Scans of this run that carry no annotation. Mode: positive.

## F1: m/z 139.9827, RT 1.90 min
strong (>30%): 97.025 97.995 116.964 139.983
medium (5-30%): 81.945 108.019 109.040 121.037 126.968 129.028

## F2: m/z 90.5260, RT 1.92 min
strong (>30%): 79.017 88.023 89.025
medium (5-30%): 79.047 88.078

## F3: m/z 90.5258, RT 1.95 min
strong (>30%): 88.023
medium (5-30%): 79.016 88.523 89.023 90.524

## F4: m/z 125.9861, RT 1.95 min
strong (>30%): 84.959
medium (5-30%): 88.024 97.068 106.036 109.106 116.962

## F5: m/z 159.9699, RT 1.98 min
strong (>30%): 97.068 113.961 118.053 139.056 139.835 141.092 141.957 143.108 156.076 159.971

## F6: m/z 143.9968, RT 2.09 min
strong (>30%): 84.961 88.026 91.003 103.964 116.966 125.100 125.988 127.082 132.052 133.057

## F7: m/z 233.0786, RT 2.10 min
strong (>30%): 172.098 233.079
medium (5-30%): 105.032 160.989 173.078 193.003 209.063 209.145 218.059 228.955

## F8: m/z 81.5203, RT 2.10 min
strong (>30%): 79.017 79.515

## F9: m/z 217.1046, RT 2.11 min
strong (>30%): 105.035 149.058 158.079 177.039 179.000 191.093 207.063 215.023 217.107
medium (5-30%): 191.010

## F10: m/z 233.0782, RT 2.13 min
strong (>30%): 209.067 233.078
medium (5-30%): 105.033 160.994 172.097 173.119 175.983 179.031 189.048 221.076

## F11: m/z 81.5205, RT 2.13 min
strong (>30%): 79.017 79.516

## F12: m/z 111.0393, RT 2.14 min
strong (>30%): 79.019 81.940 87.005 88.024 88.951 90.992 97.029 99.013 100.015

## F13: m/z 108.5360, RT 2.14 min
strong (>30%): 87.006 97.021 98.015

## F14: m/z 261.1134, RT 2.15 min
strong (>30%): 107.085 143.995 162.005 217.132 221.067 224.164 233.095 242.163 243.095 259.130

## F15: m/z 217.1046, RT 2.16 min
strong (>30%): 105.033 158.081 160.996 195.048 217.106
medium (5-30%): 103.066 133.048 150.011 178.997 194.944

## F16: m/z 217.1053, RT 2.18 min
strong (>30%): 81.039 105.035 115.934 159.079 178.998 188.237 195.052 196.100 197.008 217.107

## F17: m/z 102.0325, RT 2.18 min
strong (>30%): 79.019 88.023 97.027
medium (5-30%): 84.963 91.025 92.084 99.023 100.029

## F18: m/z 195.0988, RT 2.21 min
strong (>30%): 95.088 172.994 183.028 195.098
medium (5-30%): 105.034 111.048 134.086 170.958 171.973 176.067

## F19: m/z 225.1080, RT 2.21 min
strong (>30%): 97.969 105.036 143.994 159.970 183.025 203.057 204.075 207.134 225.107
medium (5-30%): 167.073

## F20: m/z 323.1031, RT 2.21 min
strong (>30%): 146.020 165.074 180.094 203.973 225.073 251.079 277.094 306.145 323.105
medium (5-30%): 159.053

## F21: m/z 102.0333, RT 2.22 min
strong (>30%): 79.018 88.024 91.029 97.031
medium (5-30%): 77.109 82.021 84.004 84.958 88.091
weak (<5%): 80.992

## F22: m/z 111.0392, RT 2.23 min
strong (>30%): 79.018 87.005 88.024 90.008 97.029 99.012

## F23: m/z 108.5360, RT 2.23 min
strong (>30%): 98.512
medium (5-30%): 75.299 92.046 106.518

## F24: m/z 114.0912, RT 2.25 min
strong (>30%): 114.092
medium (5-30%): 100.072

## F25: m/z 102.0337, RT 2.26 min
strong (>30%): 79.017 88.024 97.028
medium (5-30%): 82.019 84.960 87.936 91.027 93.017 93.130 100.035

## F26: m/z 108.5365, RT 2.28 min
strong (>30%): 97.029 98.012 100.030 106.032

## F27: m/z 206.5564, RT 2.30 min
strong (>30%): 93.069 105.034 123.971 125.984 126.004 156.056 160.988 169.088 179.066 196.058

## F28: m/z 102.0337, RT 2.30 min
strong (>30%): 79.016 88.023
medium (5-30%): 79.031 84.957 84.971 85.065 88.093 91.026 97.027 100.034

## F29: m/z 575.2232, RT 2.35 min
strong (>30%): 261.110 337.109 365.133 366.138
medium (5-30%): 160.992 304.974 401.063 443.080 463.173 546.100

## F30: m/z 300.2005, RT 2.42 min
strong (>30%): 133.083 137.060 151.040 185.064 185.083 229.083 247.086 257.249 279.103 283.183

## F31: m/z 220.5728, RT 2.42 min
strong (>30%): 99.999 120.083 132.018 144.004 160.988 163.078 185.116 209.061 210.064 211.032

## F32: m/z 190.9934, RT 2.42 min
strong (>30%): 105.979 130.086 133.973 136.965 141.061 160.992 166.977 167.977 168.975 190.993

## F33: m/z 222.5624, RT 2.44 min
strong (>30%): 98.975 168.025 183.047 186.085 189.048 198.961 202.057 204.956 205.088 211.057

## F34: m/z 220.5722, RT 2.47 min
strong (>30%): 105.030 131.999 170.963 172.085 180.006 197.128 209.065 210.928 212.004 219.059

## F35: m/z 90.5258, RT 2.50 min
strong (>30%): 79.017 88.022
medium (5-30%): 87.005 88.039

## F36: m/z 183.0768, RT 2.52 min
strong (>30%): 97.967 121.027 123.047 125.063 141.958 150.018 155.068 159.966 160.053 183.076

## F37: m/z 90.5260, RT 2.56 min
strong (>30%): 76.513 79.018 79.519 88.024 88.525
medium (5-30%): 78.501 80.298 88.199 88.613 90.524

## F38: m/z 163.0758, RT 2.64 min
strong (>30%): 105.034 132.031 139.982 144.996 145.063 152.049 163.073
medium (5-30%): 106.038 139.054 151.062

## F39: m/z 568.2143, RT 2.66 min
strong (>30%): 254.101 337.104 338.107
medium (5-30%): 172.096 181.000 254.063 343.204 365.133 399.047 413.659

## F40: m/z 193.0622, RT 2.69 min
strong (>30%): 184.056 193.063
medium (5-30%): 85.028 107.050 108.054 110.009 128.025 148.081 158.998 183.933

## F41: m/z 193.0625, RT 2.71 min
strong (>30%): 107.049 110.016 184.053 193.062
medium (5-30%): 119.018 146.034 163.049 172.038 175.061 177.003

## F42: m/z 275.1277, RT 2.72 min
strong (>30%): 107.048 171.041 174.070 185.096 215.071 221.085 233.073 234.084 235.096 258.127

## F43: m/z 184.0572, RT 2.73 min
strong (>30%): 97.027 98.976 99.979 107.049 119.018 128.024 141.962 158.996 177.008 184.060

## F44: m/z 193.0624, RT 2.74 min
strong (>30%): 193.062
medium (5-30%): 98.976 104.011 107.048 128.021 136.996 149.058 163.050 166.983 184.076

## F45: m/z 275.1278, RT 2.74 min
strong (>30%): 84.046 107.058 120.080 128.021 161.100 171.049 185.096 233.078 240.002
medium (5-30%): 172.054

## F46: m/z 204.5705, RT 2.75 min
strong (>30%): 184.057 193.062
medium (5-30%): 98.975 107.051 110.011 119.019 158.119 158.997 163.051 175.050

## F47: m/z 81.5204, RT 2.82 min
strong (>30%): 79.019

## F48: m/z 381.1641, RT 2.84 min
strong (>30%): 139.053 381.164
medium (5-30%): 105.051 149.062 235.078 261.134 266.042 277.899 288.309 295.203

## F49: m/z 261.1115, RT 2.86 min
strong (>30%): 144.004 149.063 207.103 219.088 221.039 227.085 236.131 238.984 257.982 259.111

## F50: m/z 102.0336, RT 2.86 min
strong (>30%): 79.018 88.022
medium (5-30%): 81.976 85.068 89.034 90.965 97.027 98.066
weak (<5%): 100.112

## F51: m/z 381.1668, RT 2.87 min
strong (>30%): 381.163
medium (5-30%): 123.065 123.082 139.049 171.054 200.997 228.029 309.053 319.169 345.179

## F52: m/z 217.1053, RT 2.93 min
strong (>30%): 105.033 122.111 129.082 129.931 144.013 159.985 196.102 204.053 209.821 217.105

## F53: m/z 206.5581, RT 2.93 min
strong (>30%): 97.064 105.033 141.980 160.985 164.990 182.912 183.012 194.063 195.048 204.058

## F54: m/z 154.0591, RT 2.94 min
strong (>30%): 127.037 143.051 154.059
medium (5-30%): 109.027 109.102 121.046 124.119 125.060 130.017 141.050

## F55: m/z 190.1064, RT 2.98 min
strong (>30%): 108.056 130.085 131.090 157.106 167.979 178.027 185.043 190.107
medium (5-30%): 107.050 139.980

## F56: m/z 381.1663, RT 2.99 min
strong (>30%): 363.158 381.167
medium (5-30%): 121.040 187.136 207.065 225.058 250.155 317.842 327.049 367.228

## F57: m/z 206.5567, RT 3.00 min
strong (>30%): 77.044 105.032 106.038 107.050 107.089 160.988 162.043 179.003 186.092 204.059

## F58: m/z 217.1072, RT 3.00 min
strong (>30%): 105.031 106.036 195.053 217.106
medium (5-30%): 125.060 125.982 137.091 146.968 170.103 179.002

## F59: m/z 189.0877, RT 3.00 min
strong (>30%): 130.084 157.999 166.013 166.981 167.977
medium (5-30%): 127.114 143.070 149.969 150.016 167.075

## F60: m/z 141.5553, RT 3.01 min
strong (>30%): 82.026 97.969 105.033
medium (5-30%): 95.049 95.088 99.045 120.046 125.098 126.970 131.970

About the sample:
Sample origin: Homo sapiens
Instrument: maXis (Bruker Daltonics maXis series)
Preparation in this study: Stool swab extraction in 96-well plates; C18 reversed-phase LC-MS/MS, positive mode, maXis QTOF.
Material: human stool
Data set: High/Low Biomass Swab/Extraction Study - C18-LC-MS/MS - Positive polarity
